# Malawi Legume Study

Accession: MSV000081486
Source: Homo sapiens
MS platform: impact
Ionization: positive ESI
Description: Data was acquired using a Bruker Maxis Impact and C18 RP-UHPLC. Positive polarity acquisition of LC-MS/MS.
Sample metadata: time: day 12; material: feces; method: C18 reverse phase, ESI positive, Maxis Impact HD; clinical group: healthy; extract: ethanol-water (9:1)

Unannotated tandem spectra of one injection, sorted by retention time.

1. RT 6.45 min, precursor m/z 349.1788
80.9379 = 7
82.9505 = 6
175.1413 = 7
186.9367 = 7
219.2690 = 8
239.2306 = 9
244.0742 = 12
264.2595 = 6
285.1730 = 6
300.9155 = 7
310.0847 = 9
319.3779 = 7
329.2825 = 7
349.1760 = 100

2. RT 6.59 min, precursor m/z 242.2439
81.0706 = 41
134.9653 = 80
178.1157 = 100
195.9753 = 59

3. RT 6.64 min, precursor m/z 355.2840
98.9714 = 9
112.9904 = 20
120.0642 = 10
131.0051 = 11
132.0943 = 25
132.9646 = 9
137.1438 = 11
163.1174 = 11
261.0709 = 10
266.2512 = 10
272.9790 = 10
314.2814 = 12
331.9183 = 11
355.2812 = 100

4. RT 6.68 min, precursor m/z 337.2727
81.0713 = 100
82.0720 = 66
95.0138 = 89
109.1038 = 59
127.1084 = 55
141.0961 = 82
147.1155 = 77
155.1443 = 61
166.0264 = 68
167.1101 = 55
170.1395 = 50
290.2419 = 57
322.0030 = 52
335.2201 = 68

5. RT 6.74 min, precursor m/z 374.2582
95.0864 = 5
110.1027 = 4
112.0304 = 3
131.0018 = 6
149.0117 = 12
197.1259 = 4
245.2241 = 3
263.2327 = 9
264.2360 = 3
319.1952 = 7
337.2040 = 32
338.2100 = 6
355.2209 = 5
374.2595 = 100

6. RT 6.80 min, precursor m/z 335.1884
95.0859 = 40
158.9964 = 55
163.1207 = 40
163.1485 = 69
166.1230 = 43
167.0059 = 67
201.0016 = 55
275.1675 = 79
281.0808 = 48
286.1202 = 45
293.0082 = 48
298.0755 = 100
317.1774 = 83
333.2721 = 50

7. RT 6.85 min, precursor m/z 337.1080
80.9454 = 6
110.0978 = 7
125.0277 = 9
140.0683 = 6
247.1146 = 6
251.1973 = 6
281.1528 = 7
294.9915 = 9
312.0464 = 5
317.8711 = 5
317.8984 = 6
331.2182 = 6
335.3433 = 6
337.1035 = 100

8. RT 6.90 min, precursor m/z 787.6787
184.0722 = 100
264.2817 = 7
285.2227 = 6
317.2533 = 5
384.8803 = 6
413.2462 = 5
416.3729 = 5
524.4954 = 9
588.6124 = 5
662.2222 = 5
708.4855 = 7
728.9656 = 5
731.9867 = 8
771.0955 = 5

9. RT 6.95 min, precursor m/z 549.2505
268.9493 = 8
391.1947 = 16
405.2065 = 15
419.1797 = 9
420.2340 = 13
433.1914 = 17
438.1357 = 8
461.2060 = 19
461.2751 = 9
463.2464 = 7
521.1724 = 7
521.2619 = 22
547.2917 = 7
549.2509 = 100

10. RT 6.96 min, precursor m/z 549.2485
341.3087 = 8
391.2097 = 6
420.2166 = 5
433.1946 = 5
461.1947 = 9
487.1976 = 6
488.2149 = 4
493.2481 = 6
521.2588 = 12
522.2460 = 4
546.3510 = 5
546.4778 = 6
547.4100 = 4
549.2488 = 100

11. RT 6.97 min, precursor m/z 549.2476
137.1345 = 6
281.2237 = 5
343.3161 = 5
404.1659 = 5
406.2083 = 7
419.1725 = 5
421.2334 = 11
433.1961 = 8
487.2776 = 7
493.2381 = 8
521.2551 = 9
546.3553 = 12
547.4951 = 6
549.2473 = 100

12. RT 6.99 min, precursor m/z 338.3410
93.0716 = 15
109.1033 = 11
125.1366 = 34
196.0501 = 16
197.9807 = 16
200.8608 = 17
246.1536 = 14
277.2220 = 20
278.9252 = 11
290.8882 = 17
321.3213 = 16
329.2039 = 12
331.2264 = 15
338.3383 = 100

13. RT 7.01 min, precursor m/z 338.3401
114.0916 = 24
135.1136 = 26
154.9412 = 24
161.1297 = 29
182.1591 = 20
184.0694 = 25
198.1820 = 41
233.2245 = 22
265.2520 = 22
295.9945 = 20
313.6603 = 30
321.3101 = 61
336.2832 = 20
338.3429 = 100

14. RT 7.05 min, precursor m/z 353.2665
81.0707 = 7
97.0469 = 6
131.0903 = 7
135.1082 = 6
184.0699 = 6
229.9600 = 6
246.2324 = 6
264.2696 = 6
265.2491 = 7
287.2031 = 13
331.3015 = 19
338.3388 = 7
351.2272 = 8
353.2673 = 100

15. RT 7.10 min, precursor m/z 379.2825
112.0234 = 5
113.0314 = 6
154.9971 = 3
209.0729 = 3
223.0338 = 3
245.1544 = 4
251.1237 = 3
332.3009 = 4
340.2448 = 4
343.1971 = 5
345.2425 = 3
372.9640 = 3
377.2806 = 4
379.2795 = 100

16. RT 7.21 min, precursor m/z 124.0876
79.0557 = 6
83.0606 = 6
112.9507 = 5
115.9437 = 7
116.9711 = 4
124.0852 = 100

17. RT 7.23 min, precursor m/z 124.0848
116.9741 = 5
124.0863 = 100

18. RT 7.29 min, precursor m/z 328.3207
100.1189 = 7
135.1205 = 11
139.0473 = 7
148.0650 = 8
165.9197 = 7
205.8797 = 7
236.1645 = 10
266.9916 = 6
267.2680 = 7
281.0534 = 7
282.2868 = 7
291.2339 = 7
326.1817 = 10
328.3176 = 100

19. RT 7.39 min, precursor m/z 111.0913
78.9979 = 7
86.9999 = 13
88.0039 = 32
88.0465 = 13
96.0080 = 14
97.0105 = 100
98.0080 = 15
106.0144 = 54
107.0057 = 19

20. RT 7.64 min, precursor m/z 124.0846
83.0571 = 6
115.9624 = 8
124.0868 = 100

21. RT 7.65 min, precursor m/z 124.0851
84.0439 = 4
115.9628 = 5
124.0860 = 100

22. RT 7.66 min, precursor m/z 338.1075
83.0835 = 31
86.0950 = 34
140.9860 = 53
184.8584 = 28
190.9781 = 27
190.9974 = 21
214.0357 = 27
321.3116 = 30
336.1834 = 19
338.1098 = 100

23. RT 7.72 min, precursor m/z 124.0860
107.0582 = 8
124.0862 = 100

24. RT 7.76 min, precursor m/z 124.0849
123.0756 = 4
123.0956 = 11
124.0029 = 4
124.0862 = 100

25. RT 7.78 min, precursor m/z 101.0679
98.0083 = 24
99.0079 = 15
101.0713 = 100

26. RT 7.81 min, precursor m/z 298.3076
85.0295 = 7
89.0533 = 8
140.1273 = 6
160.9105 = 6
184.8881 = 19
200.8975 = 6
211.8598 = 7
225.0405 = 7
242.2830 = 7
256.2634 = 57
257.2462 = 12
259.2391 = 6
280.0538 = 10
298.3093 = 100

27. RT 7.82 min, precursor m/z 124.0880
123.0886 = 9
123.9635 = 6
124.0368 = 5
124.0877 = 100

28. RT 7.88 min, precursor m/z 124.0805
83.0605 = 100
84.0405 = 67
97.0772 = 73
116.9736 = 80

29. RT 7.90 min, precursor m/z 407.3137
107.9636 = 6
135.1184 = 6
179.0206 = 5
182.8931 = 5
184.0719 = 22
193.0468 = 8
203.1385 = 10
242.1510 = 8
304.7995 = 5
305.2402 = 5
336.9645 = 5
384.3108 = 7
404.3996 = 5
407.3087 = 100

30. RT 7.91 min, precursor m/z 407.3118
184.0726 = 9
200.9571 = 6
204.9774 = 4
209.1148 = 5
241.2902 = 5
265.2737 = 7
269.8695 = 4
364.1722 = 4
371.2851 = 4
381.3155 = 6
398.3039 = 4
405.0891 = 4
405.2679 = 4
407.3137 = 100

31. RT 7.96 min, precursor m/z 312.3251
88.0542 = 7
96.0917 = 7
135.1177 = 5
145.0720 = 3
151.1405 = 4
162.1013 = 4
178.9965 = 7
250.2198 = 3
268.8512 = 5
270.2878 = 5
296.9837 = 4
298.9066 = 5
310.3086 = 11
312.3226 = 100

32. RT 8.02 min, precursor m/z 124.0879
83.0588 = 4
84.9609 = 3
124.0866 = 100

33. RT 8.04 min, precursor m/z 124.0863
115.9592 = 3
124.0877 = 100

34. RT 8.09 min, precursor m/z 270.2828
123.0406 = 81
148.0902 = 74
206.9839 = 78
230.1533 = 81
251.1954 = 100
266.2568 = 63

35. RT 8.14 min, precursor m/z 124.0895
83.0608 = 3
84.0834 = 4
106.0729 = 3
111.9454 = 4
116.9688 = 5
124.0870 = 100

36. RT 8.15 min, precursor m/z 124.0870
123.0907 = 10
124.0346 = 3
124.0864 = 100

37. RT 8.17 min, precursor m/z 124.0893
83.0617 = 2
116.9711 = 7
124.0859 = 100

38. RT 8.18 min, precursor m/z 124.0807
116.9801 = 100

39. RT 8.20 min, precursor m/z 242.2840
98.0693 = 6
155.0592 = 9
184.8905 = 6
197.0753 = 5
210.2425 = 8
233.9013 = 6
242.2867 = 100

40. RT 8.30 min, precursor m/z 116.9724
74.9372 = 25
92.9474 = 100
94.9449 = 57
112.0476 = 27
116.9758 = 58

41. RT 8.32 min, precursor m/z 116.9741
74.9377 = 82
76.9350 = 76
92.9451 = 47
94.9406 = 25
116.9722 = 100

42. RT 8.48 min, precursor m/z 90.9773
80.4972 = 93
87.9980 = 100
90.9756 = 60

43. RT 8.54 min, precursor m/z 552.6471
111.0754 = 5
135.1099 = 4
162.9100 = 4
184.0652 = 4
282.8257 = 4
284.8250 = 5
330.8396 = 4
369.8100 = 5
385.7266 = 4
464.7145 = 4
540.9427 = 6
550.6279 = 100
551.0298 = 4
552.6553 = 4

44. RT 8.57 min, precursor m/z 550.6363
90.9771 = 100
140.0663 = 56
181.9889 = 54
184.8903 = 56
189.0141 = 42
190.9026 = 73
208.9054 = 59
244.8571 = 70
311.1419 = 44
403.7531 = 46
446.3012 = 54
488.7046 = 56
546.4759 = 46
548.4157 = 49

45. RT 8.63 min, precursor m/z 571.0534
80.9439 = 9
128.9568 = 9
184.8862 = 22
186.1118 = 10
200.9544 = 9
284.8133 = 15
320.8675 = 20
346.7906 = 11
394.7240 = 9
516.3368 = 9
534.0397 = 11
568.5679 = 11
569.4613 = 10
571.0577 = 100

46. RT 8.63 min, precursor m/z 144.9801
93.9569 = 4
107.9624 = 5
117.9823 = 4
121.9663 = 100
123.9630 = 4
131.9604 = 19
135.9661 = 4
144.9838 = 34

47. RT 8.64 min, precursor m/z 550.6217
175.1401 = 4
184.8870 = 5
208.9143 = 4
215.0753 = 3
267.1149 = 5
298.3487 = 7
342.3042 = 4
385.7327 = 4
472.0160 = 3
521.0099 = 3
531.4854 = 3
547.3563 = 5
547.5182 = 3
550.6277 = 100

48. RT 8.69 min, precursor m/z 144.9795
85.0409 = 3
104.0459 = 6
117.9727 = 4
121.9655 = 100
123.9659 = 2
128.0802 = 4
131.9636 = 16
144.9805 = 20

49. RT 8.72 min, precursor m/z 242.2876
81.0691 = 6
101.0692 = 5
158.9577 = 5
173.0626 = 6
184.8929 = 4
242.2852 = 100

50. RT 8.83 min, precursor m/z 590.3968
90.9766 = 10
152.9715 = 7
184.8861 = 13
226.9510 = 6
247.8324 = 5
264.2707 = 5
345.6824 = 7
346.7865 = 7
424.7325 = 5
576.5715 = 12
587.5485 = 100
588.0886 = 6
588.5555 = 59
590.4044 = 31

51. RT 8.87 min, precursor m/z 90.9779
79.0033 = 55
88.0020 = 100
89.0052 = 68

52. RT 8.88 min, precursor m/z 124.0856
83.0623 = 1
107.0580 = 1
124.0869 = 100

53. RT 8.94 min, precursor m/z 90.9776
87.9873 = 48
88.0068 = 100
90.9791 = 40

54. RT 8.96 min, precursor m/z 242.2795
85.1031 = 12
203.0001 = 5
242.2804 = 100

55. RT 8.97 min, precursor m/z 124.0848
83.0595 = 3
124.0869 = 100

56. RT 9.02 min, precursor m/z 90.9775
88.0016 = 100

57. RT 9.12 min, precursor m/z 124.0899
83.0596 = 3
124.0872 = 100

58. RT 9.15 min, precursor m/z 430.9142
82.9435 = 10
90.9756 = 39
158.9629 = 11
163.0625 = 9
165.0938 = 12
175.1111 = 10
192.8983 = 9
226.9501 = 100
227.9533 = 9
293.2100 = 9
373.1639 = 10
429.2848 = 13
429.3272 = 26
429.3639 = 20

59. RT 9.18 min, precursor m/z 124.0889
83.0600 = 2
84.0497 = 1
107.0609 = 1
108.0847 = 1
116.9691 = 1
124.0871 = 100

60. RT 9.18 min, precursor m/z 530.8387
90.9756 = 16
164.9241 = 6
184.8874 = 8
190.9007 = 9
191.9021 = 9
216.9184 = 6
226.9500 = 100
227.9544 = 8
303.8176 = 6
319.9030 = 6
325.9790 = 8
352.7992 = 7
420.7856 = 6
432.3502 = 7
